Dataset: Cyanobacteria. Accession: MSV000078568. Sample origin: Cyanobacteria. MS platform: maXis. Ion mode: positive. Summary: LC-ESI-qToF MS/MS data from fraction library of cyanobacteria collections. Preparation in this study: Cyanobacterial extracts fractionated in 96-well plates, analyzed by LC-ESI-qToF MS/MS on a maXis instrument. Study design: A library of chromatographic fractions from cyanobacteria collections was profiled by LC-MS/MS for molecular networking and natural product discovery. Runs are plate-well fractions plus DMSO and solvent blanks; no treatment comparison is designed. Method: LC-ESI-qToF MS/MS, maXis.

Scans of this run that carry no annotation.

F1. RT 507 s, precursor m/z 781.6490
327.2339	307;
376.3198	999;
393.1864	487;
403.1700	434;
416.1794	344;
427.2318	356;
433.2179	430;
455.1967	458;
463.1888	377;
471.1918	311;
488.2078	303;
495.2332	319;
501.3537	372;
567.2998	307;
609.3169	364;
644.3309	610;
653.3419	454;
716.4147	315;
731.4249	307;
740.3860	483;
779.4324	467;
779.5041	368

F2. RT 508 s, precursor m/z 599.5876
109.0144	95;
241.1920	114;
281.1739	120;
285.1460	95;
300.2051	95;
303.2058	117;
318.2596	95;
319.1931	999;
320.1970	206;
329.1488	91;
337.2020	885;
338.2065	162;
339.2029	104;
343.1927	154;
345.2028	129;
358.1496	94;
376.1765	82;
376.3154	126;
453.7667	88;
561.4252	98;
597.3741	123;
597.4091	166

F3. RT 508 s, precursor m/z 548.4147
141.0896	302;
167.9965	424;
219.1346	604;
248.2105	494;
252.1289	314;
310.2295	325;
319.1938	377;
337.2051	488;
391.2242	999;
392.2592	325;
393.2316	459;
424.2809	511;
460.2601	447;
461.2594	412;
462.2501	395;
463.7719	314;
505.0119	319;
512.2982	505;
536.0614	354;
545.4437	401;
546.3242	383;
546.3987	383

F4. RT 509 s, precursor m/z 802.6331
337.1985	173;
376.3181	419;
396.2524	104;
445.3277	143;
446.3319	192;
448.2561	778;
449.2691	284;
450.2508	402;
488.2289	138;
532.2363	170;
546.2574	106;
574.2965	107;
644.3309	999;
645.3323	664;
646.3304	362;
647.3325	211;
648.3402	110;
698.3721	277;
700.3787	132;
756.3932	197;
768.4308	111;
769.4183	140

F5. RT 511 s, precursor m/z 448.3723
68.0501	518;
122.0549	554;
123.0817	770;
141.0517	530;
159.0862	662;
189.0902	578;
191.0026	734;
237.1658	602;
252.1382	542;
253.0303	578;
253.1379	614;
256.2412	566;
305.2365	566;
337.2044	590;
347.2136	590;
369.2068	578;
420.1885	566;
420.2171	638;
429.3335	566;
441.2116	530;
445.3161	698;
446.3322	999

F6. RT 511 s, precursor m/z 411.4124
122.1033	767;
169.0972	639;
181.1186	662;
183.0604	604;
191.0604	592;
199.1444	639;
210.0412	604;
221.0774	592;
232.8819	604;
281.1801	604;
285.1795	604;
293.2759	604;
299.1926	929;
319.1903	894;
330.1678	639;
337.2041	848;
352.2421	651;
353.2364	616;
360.1869	627;
369.2156	999;
409.2181	592;
409.2868	813

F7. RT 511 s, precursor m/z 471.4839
151.0345	522;
165.0812	488;
168.0068	488;
194.0459	488;
211.0231	545;
229.1911	500;
247.1266	999;
258.1429	511;
279.1882	567;
305.2679	545;
321.2062	522;
322.2808	511;
328.2394	567;
332.1925	511;
343.7472	556;
376.3208	647;
399.2371	647;
419.2751	590;
426.2620	851;
433.1425	511;
468.2991	556;
469.3200	624

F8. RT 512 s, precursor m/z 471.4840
187.0596	505;
191.0276	505;
193.1959	526;
209.1309	558;
253.1952	526;
280.1737	558;
296.1532	601;
312.2592	515;
313.2659	505;
316.1081	537;
319.1943	977;
321.2208	591;
325.1495	591;
330.2766	548;
333.1900	698;
337.2018	526;
394.2344	558;
399.1460	505;
427.1814	548;
433.3211	720;
468.8050	687;
469.3053	999

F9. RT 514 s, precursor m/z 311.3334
44.9043	704;
109.0998	803;
109.1351	639;
140.0137	639;
141.1630	606;
147.1126	704;
149.1353	606;
151.1130	622;
172.1026	688;
180.1718	606;
203.1842	671;
206.9865	704;
213.1626	770;
218.1929	622;
223.2314	671;
245.2231	737;
249.1608	737;
255.1245	753;
273.2115	622;
301.1752	688;
302.1465	786;
309.2769	999

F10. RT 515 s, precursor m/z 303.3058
93.0791	566;
95.0849	599;
107.0828	799;
109.8660	644;
131.0887	722;
133.0971	733;
147.1173	999;
149.0979	589;
156.9870	666;
161.0968	677;
161.1292	566;
163.1371	566;
177.1662	577;
193.1220	589;
193.1625	655;
217.1649	599;
221.1496	622;
223.1688	922;
235.1625	777;
287.2333	744;
292.1523	622;
301.1334	666

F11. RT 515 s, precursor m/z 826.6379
337.1991	370;
355.2432	349;
376.3171	412;
404.3478	333;
460.2126	444;
472.2985	618;
487.3361	349;
488.2216	418;
490.2066	317;
504.2373	322;
532.2402	539;
573.4097	433;
574.4203	539;
576.2645	518;
612.3918	402;
613.3845	365;
628.2979	999;
629.2991	640;
668.3257	893;
722.3782	444;
743.4080	396;
792.3926	486

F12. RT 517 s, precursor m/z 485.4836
135.0768	796;
148.0700	749;
180.1476	718;
183.0228	843;
189.0766	734;
191.0082	812;
203.0251	656;
223.1182	874;
230.1473	687;
254.2412	718;
293.2829	734;
305.2054	812;
323.1748	734;
348.3755	796;
357.1941	703;
359.1867	640;
385.2130	671;
414.3087	703;
442.1906	703;
449.3047	765;
474.7575	734;
483.3396	999

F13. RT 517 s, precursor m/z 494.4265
119.0850	115;
203.2351	118;
243.0937	111;
270.0785	122;
300.1430	122;
319.2225	127;
328.0124	157;
331.1849	113;
341.1213	115;
358.2669	134;
375.2814	120;
414.2896	127;
420.2274	238;
421.2198	263;
422.2300	240;
423.2073	150;
428.3492	113;
448.2566	999;
449.2579	489;
450.2544	235;
464.2890	203;
492.2607	353

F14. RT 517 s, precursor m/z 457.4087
137.0922	549;
146.9122	549;
163.0317	472;
180.0621	538;
188.1035	571;
195.0315	538;
210.9914	527;
214.0670	538;
222.0077	461;
227.1528	626;
248.2535	604;
267.0841	472;
276.1967	494;
283.1665	681;
288.1281	483;
325.2139	549;
376.3117	746;
379.3369	483;
437.1617	659;
440.3090	472;
455.2965	681;
455.3351	999

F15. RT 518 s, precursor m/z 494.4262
135.0777	116;
158.9157	76;
219.0934	74;
247.1415	70;
251.1754	82;
271.1295	72;
343.2324	74;
359.1491	77;
365.2666	99;
412.2773	146;
420.2272	523;
420.3000	76;
422.2212	196;
423.2081	99;
441.2178	76;
448.2580	999;
449.2622	288;
450.2552	415;
451.2598	82;
464.2856	105;
491.8082	77;
492.2967	97

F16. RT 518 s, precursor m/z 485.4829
133.0604	365;
137.1295	417;
157.1018	358;
190.1674	365;
191.0660	380;
207.1324	425;
220.9977	373;
226.1401	380;
229.1400	343;
241.7302	350;
244.0878	388;
312.2521	373;
319.1266	395;
345.1585	403;
348.9739	410;
384.2098	395;
420.3357	559;
467.3842	395;
482.3163	738;
482.3579	485;
483.2998	790;
483.3541	999

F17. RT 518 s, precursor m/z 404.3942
105.0692	449;
107.0863	398;
218.1193	398;
231.0420	517;
255.0767	398;
266.0184	407;
281.1873	398;
285.0822	440;
297.0872	432;
299.7053	398;
301.2475	432;
303.2198	635;
304.2604	720;
319.1894	999;
326.2342	440;
330.2819	694;
337.2032	940;
345.2805	449;
357.1092	491;
376.1804	440;
384.2425	474;
402.3267	703

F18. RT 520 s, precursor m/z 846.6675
260.1991	448;
494.2976	615;
501.3527	369;
504.2566	275;
506.2454	238;
528.2932	433;
529.2885	351;
578.2747	437;
604.2849	411;
605.2966	324;
612.3955	336;
630.3578	253;
676.3572	256;
742.4060	999;
743.4220	362;
744.4017	460;
800.4198	471;
801.4131	253;
812.4485	920;
814.4418	279;
844.4377	264;
844.5051	332

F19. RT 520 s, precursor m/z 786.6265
164.1062	306;
290.2020	354;
408.2375	301;
415.2390	339;
441.2986	296;
450.2387	382;
488.2092	311;
489.2160	335;
497.3331	359;
532.2448	430;
642.3423	363;
644.3362	650;
645.3309	713;
646.3235	535;
647.3342	335;
668.3968	339;
684.3596	320;
685.3669	330;
738.3741	339;
769.4148	406;
783.4614	526;
784.4185	999

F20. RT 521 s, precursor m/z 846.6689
148.0697	188;
260.1969	188;
376.3194	188;
451.1700	151;
576.2711	180;
612.3868	402;
656.3459	166;
688.3552	999;
689.3667	253;
690.3539	329;
742.4107	314;
743.4094	214;
744.4019	339;
800.4066	503;
812.4505	622;
813.4534	381;
814.4535	147;
815.4620	190;
828.4426	210;
829.4545	157;
844.4402	172;
844.5087	383

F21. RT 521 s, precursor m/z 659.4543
140.9813	323;
154.9988	323;
182.0821	347;
227.1445	300;
235.1251	370;
283.1339	306;
299.1920	416;
307.2019	300;
319.1986	462;
325.2741	306;
335.1604	306;
345.2038	693;
349.1947	352;
349.2702	323;
407.2036	335;
411.2016	404;
481.3605	312;
512.7421	318;
621.4205	474;
655.8871	329;
656.4305	566;
657.4256	999

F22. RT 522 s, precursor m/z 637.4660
161.1281	278;
299.1939	199;
303.1946	164;
311.2496	256;
337.0220	999;
339.1841	164;
347.2620	164;
355.2279	468;
381.2205	161;
393.0867	749;
394.0976	310;
469.1129	199;
493.7624	171;
514.3282	168;
525.1866	471;
562.2881	164;
576.2684	168;
581.2433	398;
582.2520	171;
583.2544	224;
635.4398	386;
637.4611	215

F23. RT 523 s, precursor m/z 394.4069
91.9653	229;
121.1029	270;
140.1107	234;
143.0410	255;
168.1039	229;
209.0481	229;
229.1167	270;
230.2659	280;
233.0195	229;
238.8002	270;
263.3156	245;
264.1689	229;
281.2416	234;
299.1002	280;
300.0854	224;
306.1147	234;
307.1900	326;
353.2865	224;
355.2271	999;
355.2645	296;
369.2537	239;
381.2596	229

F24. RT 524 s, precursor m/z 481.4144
195.9058	52;
207.1002	47;
218.1287	91;
257.1158	72;
283.0939	158;
293.1645	52;
325.0992	52;
345.2070	54;
369.1685	256;
381.1688	194;
382.1713	53;
398.0979	56;
398.1932	49;
409.1993	274;
410.2025	133;
424.2213	999;
425.2245	585;
426.2299	207;
478.3222	51;
479.2232	52;
479.2769	381;
479.3317	100

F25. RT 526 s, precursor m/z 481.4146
163.0773	76;
218.1279	76;
229.1277	77;
251.0900	73;
270.1961	71;
283.0948	305;
284.1015	76;
307.2545	97;
332.1960	88;
345.2080	226;
349.1974	92;
368.1569	89;
369.1646	421;
370.2100	95;
381.1631	230;
381.2986	87;
382.1692	141;
409.1984	123;
424.2208	999;
425.2224	766;
426.2299	71;
479.2772	723

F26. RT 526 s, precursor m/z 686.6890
313.2684	55;
329.2064	61;
346.1017	47;
347.2504	92;
353.2728	67;
354.2740	999;
355.1915	48;
355.2261	516;
355.2775	346;
356.2296	300;
356.2861	65;
357.2187	87;
359.2393	60;
369.2368	47;
375.2290	110;
376.2783	76;
377.2314	63;
384.1688	52;
537.3521	58;
614.2583	93;
683.4096	78;
684.4418	94

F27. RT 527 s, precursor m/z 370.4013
103.9561	506;
132.9730	629;
146.1026	666;
185.1343	580;
189.1585	518;
212.0681	518;
217.2088	506;
226.2086	506;
260.0882	530;
277.2592	567;
278.2809	580;
281.2470	592;
321.0990	617;
331.1620	592;
336.6693	666;
347.2282	518;
350.3022	518;
351.3236	543;
356.0924	604;
363.2339	543;
368.2888	999;
368.4286	580

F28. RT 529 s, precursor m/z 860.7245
207.0923	142;
291.2211	139;
339.1729	294;
363.0447	142;
404.3720	152;
415.2180	134;
419.1369	142;
436.3382	154;
459.2230	394;
461.2296	154;
477.2170	162;
519.2784	142;
545.2674	185;
565.3301	136;
616.3007	999;
617.3027	675;
630.3168	180;
686.3416	659;
691.3658	136;
700.3509	196;
812.4889	142;
842.4968	257

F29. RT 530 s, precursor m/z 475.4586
137.0550	563;
147.1102	638;
157.0994	627;
167.1362	563;
211.0928	500;
215.1753	500;
259.1633	500;
265.1493	521;
272.1335	521;
291.2009	500;
311.1981	638;
314.0979	531;
319.1863	595;
333.1986	542;
349.1936	691;
349.7033	616;
361.1891	489;
389.2310	489;
435.0382	521;
472.3695	999;
473.2993	850;
473.3728	701

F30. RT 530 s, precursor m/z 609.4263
109.0665	339;
109.1018	364;
165.1249	370;
249.1043	339;
323.0606	358;
364.6547	327;
423.2999	339;
453.3221	339;
459.2060	370;
476.2119	438;
477.2248	419;
485.2362	586;
504.2180	376;
531.2372	870;
549.2466	709;
550.2521	382;
551.2678	543;
559.2335	727;
560.2394	580;
591.2675	672;
607.2619	999;
607.4070	506

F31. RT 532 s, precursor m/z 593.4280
298.3086	44;
446.2051	36;
447.2146	95;
459.2192	39;
460.2243	139;
461.2287	154;
462.2338	53;
487.2448	36;
489.2612	51;
492.2479	96;
493.2501	44;
505.2192	152;
506.2298	54;
533.2536	999;
534.2564	292;
535.2612	80;
560.2741	36;
564.2424	52;
565.2753	47;
566.2774	39;
591.3884	116

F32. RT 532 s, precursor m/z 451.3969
104.0149	50;
161.0755	54;
163.1078	53;
171.1324	52;
175.1076	55;
177.1123	50;
220.0103	51;
232.9304	56;
261.2482	61;
279.1581	79;
280.0934	54;
345.2099	79;
383.3087	57;
395.2171	999;
396.2180	358;
397.2181	86;
406.3149	58;
425.9154	55;
427.7782	52;
448.3219	76;
449.1314	74;
449.3320	115

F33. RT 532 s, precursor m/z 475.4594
115.0515	465;
123.1148	396;
175.1129	396;
202.9853	430;
248.2313	422;
261.1485	482;
268.9608	430;
277.0471	491;
292.7886	439;
318.6962	422;
319.1815	749;
323.1817	422;
323.6864	430;
349.1949	448;
351.2192	413;
415.3230	439;
435.2491	543;
459.3152	628;
471.3071	413;
472.3112	586;
472.3596	999;
473.3630	594

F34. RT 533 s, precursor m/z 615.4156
92.0679	94;
127.0368	81;
164.0689	75;
181.0997	73;
244.2057	73;
293.2111	78;
298.3627	75;
319.1852	76;
320.2919	929;
321.2955	215;
323.2415	76;
463.3001	81;
474.8178	88;
477.2757	82;
510.2032	94;
539.2423	999;
540.2417	531;
541.2443	97;
573.2695	93;
583.2249	90;
613.3630	132;
613.6134	73

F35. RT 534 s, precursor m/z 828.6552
143.0823	524;
157.1317	388;
193.0406	376;
236.0910	339;
347.1848	444;
376.3150	333;
419.2626	450;
422.2510	345;
436.8824	351;
446.2312	450;
499.3387	611;
500.3441	395;
504.2358	573;
552.2780	351;
588.2662	376;
612.3984	339;
688.3536	999;
689.3704	475;
690.3561	654;
741.3842	351;
825.4647	684;
826.4467	795

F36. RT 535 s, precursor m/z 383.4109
295.1900	40;
331.2183	31;
381.2426	999;
381.2972	148

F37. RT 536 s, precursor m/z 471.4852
107.0842	71;
109.1018	101;
149.1376	71;
167.1026	74;
186.1053	74;
204.1441	81;
213.1130	72;
240.1639	74;
246.1131	71;
293.2761	77;
316.3168	81;
319.1956	81;
322.1881	77;
323.2894	115;
340.2324	83;
374.2411	97;
381.0601	71;
407.3109	78;
432.2195	91;
462.2602	84;
464.3079	75;
469.3459	999

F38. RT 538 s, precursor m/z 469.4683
133.0559	384;
182.1569	384;
207.1239	340;
219.1082	318;
243.2770	318;
288.1622	340;
301.2027	369;
301.2580	369;
306.2183	326;
308.2661	340;
312.1854	348;
319.2157	406;
430.1574	340;
448.3377	413;
450.1746	318;
451.3536	398;
466.5316	999;
467.2119	442;
467.3353	507;
467.3687	666;
467.5385	695;
467.7842	340

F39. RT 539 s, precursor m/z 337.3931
125.1291	304;
153.1604	244;
155.1423	272;
176.9352	215;
185.1860	240;
199.2019	205;
209.2289	279;
239.2323	293;
253.2854	258;
257.2451	385;
271.1429	282;
276.2173	469;
285.2339	229;
285.2777	208;
294.2272	275;
295.1962	378;
295.2327	244;
297.1955	261;
297.3166	589;
303.7401	328;
313.2039	999;
331.2181	469

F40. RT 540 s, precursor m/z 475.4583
108.0876	167;
165.0487	209;
189.0904	222;
191.1129	167;
207.0949	350;
246.1563	569;
247.1272	231;
319.1864	331;
320.2015	173;
323.2718	173;
374.2761	170;
412.2913	177;
419.2717	186;
431.2742	337;
433.3044	999;
434.3074	289;
441.3461	173;
451.3152	193;
455.3075	212;
472.3088	305;
472.3624	196;
473.3216	225

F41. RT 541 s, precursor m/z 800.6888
251.1592	136;
301.2071	91;
327.1620	98;
335.1859	103;
339.1676	999;
340.1694	156;
355.1570	110;
364.2451	550;
365.2480	272;
373.2688	126;
379.2796	92;
425.3129	123;
459.2237	766;
460.2254	211;
461.2303	108;
488.2065	94;
518.2000	96;
613.3600	343;
614.3548	179;
672.3320	99;
680.3810	126;
797.4258	109

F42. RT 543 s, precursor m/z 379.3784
137.9065	141;
177.0263	136;
202.1693	147;
222.1172	138;
227.1375	147;
233.1976	172;
269.7479	136;
295.1906	999;
296.1953	188;
312.2269	172;
313.2035	446;
320.9883	144;
325.1560	147;
331.2128	280;
336.3113	163;
337.3078	667;
338.3072	169;
339.3257	161;
362.2813	136;
364.3308	158;
377.2460	158;
377.3143	374

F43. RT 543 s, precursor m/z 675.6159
139.0354	149;
223.1284	119;
224.1335	105;
281.1301	138;
291.1588	114;
357.2041	126;
361.2319	297;
363.1857	131;
363.2463	179;
419.2372	122;
421.3044	121;
545.3790	105;
585.3737	231;
586.3751	113;
589.3774	126;
629.4041	96;
655.4526	224;
656.4559	147;
657.4337	97;
659.4390	127;
672.4467	162;
673.4603	999

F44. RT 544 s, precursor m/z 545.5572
135.1208	116;
212.1035	112;
242.0737	132;
244.1467	112;
247.0913	124;
257.1102	174;
265.2203	124;
271.1275	144;
273.1498	164;
289.1903	134;
292.2679	110;
368.9387	134;
417.2725	178;
463.2809	168;
481.2882	422;
490.8329	166;
497.2931	154;
503.2762	999;
507.3288	142;
542.3761	128;
543.3724	184;
543.7660	130

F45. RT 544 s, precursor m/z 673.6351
223.1279	318;
247.1281	445;
281.1505	175;
313.2720	242;
351.1735	214;
355.1817	297;
361.2338	579;
363.1917	268;
363.2457	298;
463.2647	224;
544.3627	182;
545.3586	198;
547.3600	205;
557.3837	168;
583.3496	184;
585.3743	687;
586.3776	173;
587.3848	168;
656.4588	362;
670.4276	286;
671.2910	330;
671.4435	999

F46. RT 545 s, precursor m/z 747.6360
121.0981	480;
265.1036	408;
335.2879	486;
357.2003	436;
366.2027	442;
406.2109	408;
435.3103	976;
482.2997	408;
489.2644	414;
511.2697	563;
533.2828	442;
546.2798	497;
575.2927	469;
576.5083	563;
609.3958	392;
621.3439	750;
661.3749	452;
679.4610	645;
709.3753	430;
711.3850	541;
731.4382	508;
745.4687	999

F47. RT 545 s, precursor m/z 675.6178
207.0994	110;
211.0537	129;
263.1247	110;
335.1388	140;
351.1741	121;
361.2336	160;
362.2350	102;
363.1883	123;
405.2269	110;
463.2601	134;
475.2986	99;
503.2978	119;
547.3560	129;
585.3756	145;
627.3760	104;
629.4021	235;
630.4294	106;
655.4498	144;
657.4435	125;
672.4415	103;
673.2709	138;
673.4573	999

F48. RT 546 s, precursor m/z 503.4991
137.0647	97;
187.1466	101;
203.0734	97;
205.0779	103;
207.1724	99;
226.1700	99;
235.1655	111;
246.1210	113;
255.9833	124;
269.1569	128;
341.3051	111;
437.1880	166;
447.3199	111;
457.3265	145;
463.3184	115;
465.3315	208;
483.3424	95;
485.3570	999;
486.3602	216;
500.2970	136;
500.3400	105;
501.3526	974

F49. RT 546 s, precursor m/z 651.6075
138.0249	137;
139.0361	144;
211.0572	147;
223.1306	144;
235.1274	142;
291.1931	142;
295.1909	239;
332.2797	159;
335.2905	999;
336.2928	988;
337.3021	551;
341.2040	154;
345.2418	168;
363.2485	214;
377.2409	141;
407.2387	179;
476.3443	140;
503.2946	317;
519.3661	191;
603.3744	154;
648.4166	179;
649.4629	920

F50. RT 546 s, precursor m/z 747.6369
207.0992	441;
271.1295	421;
357.2076	482;
381.2954	822;
389.1988	436;
413.1918	386;
417.1892	391;
433.2987	502;
471.2294	416;
472.2430	411;
491.3359	411;
575.5060	639;
581.3090	822;
621.3364	857;
677.4490	528;
701.4055	538;
709.3757	457;
710.3958	492;
729.4271	568;
744.4089	467;
744.4764	406;
745.4581	999

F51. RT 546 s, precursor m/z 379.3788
128.0596	214;
139.0356	209;
147.1173	205;
179.0807	244;
185.0126	257;
232.1696	231;
285.2655	236;
287.2302	209;
288.1687	244;
295.1058	236;
295.1898	999;
297.0854	214;
304.1944	223;
310.2750	249;
313.2043	593;
336.2955	650;
339.2161	214;
345.3988	227;
361.2907	244;
363.3198	240;
377.2351	515;
377.3005	650

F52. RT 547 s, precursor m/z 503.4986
81.0374	116;
135.0766	148;
151.0734	118;
214.0870	123;
260.0850	328;
267.7443	141;
275.2013	116;
319.1898	136;
437.1961	125;
447.2726	123;
457.2574	155;
463.3154	173;
465.2948	162;
465.3327	275;
480.5243	134;
483.3377	190;
484.3306	132;
484.3802	120;
485.3567	682;
489.3559	143;
500.3351	326;
501.3498	999

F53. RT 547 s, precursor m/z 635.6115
153.0565	222;
163.1101	186;
211.0552	209;
293.2037	239;
295.1920	388;
303.1899	164;
313.2006	421;
320.2895	224;
349.1926	271;
365.2303	224;
421.2504	226;
463.3024	194;
533.3537	243;
534.3435	203;
552.4363	231;
559.2719	192;
561.2451	196;
565.3381	171;
575.4295	237;
577.2761	162;
632.4141	679;
633.4234	999

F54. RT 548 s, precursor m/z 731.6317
153.0491	337;
179.0696	337;
315.0889	331;
377.3046	471;
395.2179	601;
461.2907	797;
474.2795	404;
501.3171	460;
503.3340	584;
517.3350	404;
543.3751	342;
563.3232	410;
565.3052	376;
604.3631	348;
618.3696	376;
643.3947	460;
645.3726	371;
685.4083	668;
699.4444	399;
715.4041	365;
728.4825	331;
729.4436	999

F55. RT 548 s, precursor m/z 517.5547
103.0749	410;
154.0775	352;
204.1377	352;
225.1616	339;
240.2386	724;
242.1473	327;
255.1679	461;
257.2409	762;
275.0987	339;
276.2090	352;
289.1789	429;
348.1812	422;
401.2986	474;
417.2273	525;
456.3551	429;
473.4039	371;
477.3369	999;
479.3410	563;
481.2966	365;
501.4162	467;
515.3445	762;
515.3918	448

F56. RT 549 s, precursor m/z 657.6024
173.1296	260;
279.1961	235;
291.1453	288;
303.1875	278;
315.1958	244;
318.2464	223;
341.2081	263;
345.2024	377;
346.3029	337;
361.2033	254;
361.2354	322;
399.2876	235;
527.2876	248;
529.3083	999;
529.3528	226;
557.3427	377;
569.3491	405;
598.3923	238;
611.4485	399;
639.4329	260;
654.3070	260;
655.4376	823

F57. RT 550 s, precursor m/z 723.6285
189.0842	312;
296.2219	261;
315.1647	320;
327.2247	517;
359.2173	288;
369.2358	268;
377.3019	292;
385.1896	324;
481.2920	320;
509.2359	288;
511.2625	272;
523.3002	276;
595.3149	280;
599.3714	265;
635.3434	450;
637.3564	312;
652.4398	300;
674.4399	265;
677.4137	379;
703.3876	300;
720.4072	458;
721.4477	999

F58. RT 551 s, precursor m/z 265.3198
95.0847	145;
112.1177	81;
121.0994	262;
123.1152	119;
134.1436	74;
137.1316	112;
149.1291	232;
150.1354	120;
151.1420	128;
154.1368	99;
165.1609	166;
191.1766	110;
202.9537	86;
205.1981	78;
223.0987	102;
242.8634	141;
244.8671	105;
245.2221	81;
247.2383	999;
248.2436	208;
263.1223	473;
263.1564	230

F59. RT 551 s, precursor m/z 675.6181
211.0567	190;
279.1167	132;
313.2746	177;
333.1247	146;
361.1983	171;
363.1848	146;
379.2477	154;
391.2059	204;
394.2289	136;
447.2252	133;
461.2519	206;
463.2614	159;
547.3174	132;
549.3430	131;
559.3531	138;
587.3465	143;
612.2277	135;
657.4253	212;
659.4474	167;
672.4437	338;
673.2582	147;
673.4548	999

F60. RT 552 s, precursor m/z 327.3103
149.1258	232;
158.1258	214;
167.0970	236;
182.0515	223;
197.1827	210;
207.0659	214;
245.2265	227;
247.2378	373;
248.2425	326;
265.1451	219;
265.2592	232;
266.2524	502;
282.0883	223;
284.2648	536;
286.1477	223;
295.1953	322;
299.1121	244;
304.2387	244;
309.3065	262;
310.2391	219;
325.2697	480;
325.3246	999

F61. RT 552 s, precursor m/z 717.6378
279.1543	201;
306.2706	204;
327.2189	195;
350.2047	233;
385.2393	195;
387.1153	189;
405.2138	207;
415.2046	227;
423.2244	189;
437.3010	999;
438.3044	286;
447.2766	245;
463.3021	326;
546.3389	186;
557.3544	239;
575.3434	186;
651.4487	239;
669.3844	186;
673.4301	283;
714.4216	294;
714.4544	274;
715.4333	752

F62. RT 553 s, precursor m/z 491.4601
131.0793	433;
131.1636	415;
133.0968	407;
161.1284	504;
166.0439	530;
177.1095	442;
179.1069	425;
198.1118	495;
242.2828	433;
264.1362	796;
270.3059	698;
275.1914	530;
282.1420	495;
284.3058	530;
395.2101	442;
407.2257	425;
420.2939	504;
438.2768	425;
476.3470	575;
488.3247	707;
489.3318	999;
489.4661	451

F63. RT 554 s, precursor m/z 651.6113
207.0973	325;
253.1076	118;
263.1240	263;
287.1643	134;
295.1483	168;
335.1455	249;
347.2139	181;
407.2334	122;
423.2357	259;
435.2425	150;
447.2338	999;
448.2367	218;
531.3292	378;
549.3416	324;
550.3401	235;
561.2533	394;
562.2477	168;
571.3746	129;
635.2856	209;
648.4016	154;
649.4256	417;
649.4637	263
